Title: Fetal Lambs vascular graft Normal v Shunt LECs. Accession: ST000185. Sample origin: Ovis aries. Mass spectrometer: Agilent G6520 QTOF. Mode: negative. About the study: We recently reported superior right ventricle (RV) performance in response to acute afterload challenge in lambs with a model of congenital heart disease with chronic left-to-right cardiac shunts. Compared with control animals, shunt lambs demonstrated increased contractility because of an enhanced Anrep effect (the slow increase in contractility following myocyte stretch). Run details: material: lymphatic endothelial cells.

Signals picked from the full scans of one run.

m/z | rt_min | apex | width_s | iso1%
466.704 | 16.44 | 2.4e3 | 18 | -
179.013 | 16.44 | 2.1e3 | 45 | -
406.765 | 16.44 | 2.1e3 | 8 | -
624.653 | 16.44 | 2.0e3 | 10 | -
430.740 | 16.44 | 1.9e3 | 26 | -
586.655 | 16.44 | 1.8e3 | 11 | -
192.882 | 16.44 | 1.8e3 | 20 | -
348.804 | 16.44 | 1.5e3 | 9 | -
354.831 | 16.44 | 1.4e3 | 19 | -
322.044 | 16.46 | 4.9e3 | 8 | -
272.832 | 16.46 | 3.3e3 | 8 | -
154.935 | 16.46 | 2.4e3 | 5 | -
192.886 | 16.46 | 1.7e3 | 19 | -
420.995 | 16.49 | 3.8e3 | 7 | -
617.899 | 16.49 | 2.0e3 | 5 | -
424.029 | 16.49 | 1.7e3 | 6 | -
601.925 | 16.51 | 3.0e3 | 8 | -
623.914 | 16.51 | 2.2e3 | 7 | -
639.885 | 16.51 | 2.1e3 | 5 | -
585.950 | 16.51 | 1.8e3 | 7 | -
661.866 | 16.51 | 1.6e3 | 4 | -
458.950 | 16.51 | 1.6e3 | 6 | -
503.962 | 16.52 | 4.7e3 | 9 | -
541.918 | 16.52 | 3.1e3 | 6 | -
519.937 | 16.52 | 2.7e3 | 7 | -
211.000 | 16.52 | 2.5e3 | 7 | -
487.987 | 16.52 | 2.5e3 | 8 | -
421.967 | 16.52 | 2.3e3 | 6 | -
442.978 | 16.52 | 1.9e3 | 8 | -
693.115 | 16.54 | 4.4e3 | 6 | 29
405.993 | 16.54 | 4.3e3 | 6 | -
345.010 | 16.54 | 2.7e3 | 8 | -
360.985 | 16.54 | 2.6e3 | 5 | -
390.018 | 16.54 | 2.3e3 | 7 | -
715.097 | 16.54 | 2.3e3 | 6 | -
731.072 | 16.54 | 1.9e3 | 6 | -
753.056 | 16.54 | 1.5e3 | 5 | -
670.089 | 16.54 | 1.5e3 | 6 | -
187.001 | 16.56 | 5.0e3 | 7 | -
202.977 | 16.56 | 4.0e3 | 5 | -
249.016 | 16.56 | 3.6e3 | 111 | -
242.965 | 16.56 | 2.9e3 | 126 | -
428.053 | 16.56 | 1.8e3 | 7 | -
427.978 | 16.56 | 1.7e3 | 7 | -
416.804 | 16.56 | 1.6e3 | 9 | -
143.012 | 16.56 | 1.5e3 | 7 | -
865.997 | 16.56 | 1.4e3 | 4 | -
194.877 | 16.56 | 1.3e3 | 13 | -
382.964 | 16.56 | 1.3e3 | 5 | -
326.850 | 16.57 | 2.4e3 | 12 | -
342.826 | 16.57 | 2.3e3 | 12 | -
284.976 | 16.57 | 1.4e3 | 7 | -
188.938 | 16.59 | 3.9e3 | 8 | -
420.794 | 16.61 | 1.4e3 | 6 | -
400.790 | 16.62 | 2.6e3 | 19 | -
384.811 | 16.62 | 1.8e3 | 18 | -
362.829 | 16.62 | 1.4e3 | 24 | -
132.936 | 16.64 | 1.9e3 | 42 | -
318.846 | 16.64 | 1.8e3 | 6 | -
207.064 | 16.64 | 1.7e3 | 11 | -
310.873 | 16.64 | 1.7e3 | 15 | -
196.911 | 16.66 | 3.3e3 | 17 | -
240.888 | 16.66 | 3.1e3 | 17 | -
262.872 | 16.66 | 2.0e3 | 18 | -
398.807 | 16.66 | 1.7e3 | 32 | -
312.832 | 16.66 | 1.5e3 | 11 | -
272.855 | 16.67 | 1.6e3 | 23 | -
158.941 | 16.69 | 2.3e3 | 25 | -
418.801 | 16.69 | 2.2e3 | 23 | -
416.798 | 16.69 | 2.0e3 | 20 | -
180.931 | 16.69 | 2.0e3 | 16 | -
450.758 | 16.69 | 1.9e3 | 18 | -
378.811 | 16.69 | 1.6e3 | 14 | -
224.913 | 16.69 | 1.5e3 | 21 | -
436.766 | 16.69 | 1.3e3 | 11 | -
134.923 | 16.71 | 3.4e3 | 9 | -
298.853 | 16.71 | 2.6e3 | 15 | -
278.850 | 16.71 | 2.5e3 | 22 | -
354.826 | 16.71 | 2.4e3 | 7 | -
158.940 | 16.71 | 2.3e3 | 8 | -
532.747 | 16.71 | 2.1e3 | 10 | -
410.807 | 16.71 | 1.7e3 | 13 | -
171.138 | 16.71 | 1.6e3 | 96 | -
190.892 | 16.71 | 1.6e3 | 44 | -
294.832 | 16.71 | 1.5e3 | 9 | -
412.807 | 16.72 | 3.8e3 | 13 | -
396.822 | 16.72 | 2.5e3 | 12 | -
176.981 | 16.72 | 2.0e3 | 7 | -
378.817 | 16.72 | 1.9e3 | 23 | -
296.854 | 16.72 | 1.8e3 | 11 | -
292.843 | 16.74 | 3.0e3 | 35 | -
260.888 | 16.74 | 2.4e3 | 21 | -
154.936 | 16.74 | 1.9e3 | 8 | -
242.881 | 16.74 | 1.8e3 | 29 | -
338.837 | 16.74 | 1.8e3 | 24 | -
410.820 | 16.74 | 1.7e3 | 16 | -
576.719 | 16.74 | 1.3e3 | 12 | -
134.874 | 16.74 | 1.3e3 | 114 | -
354.832 | 16.76 | 2.1e3 | 11 | -
212.881 | 16.76 | 1.8e3 | 12 | -
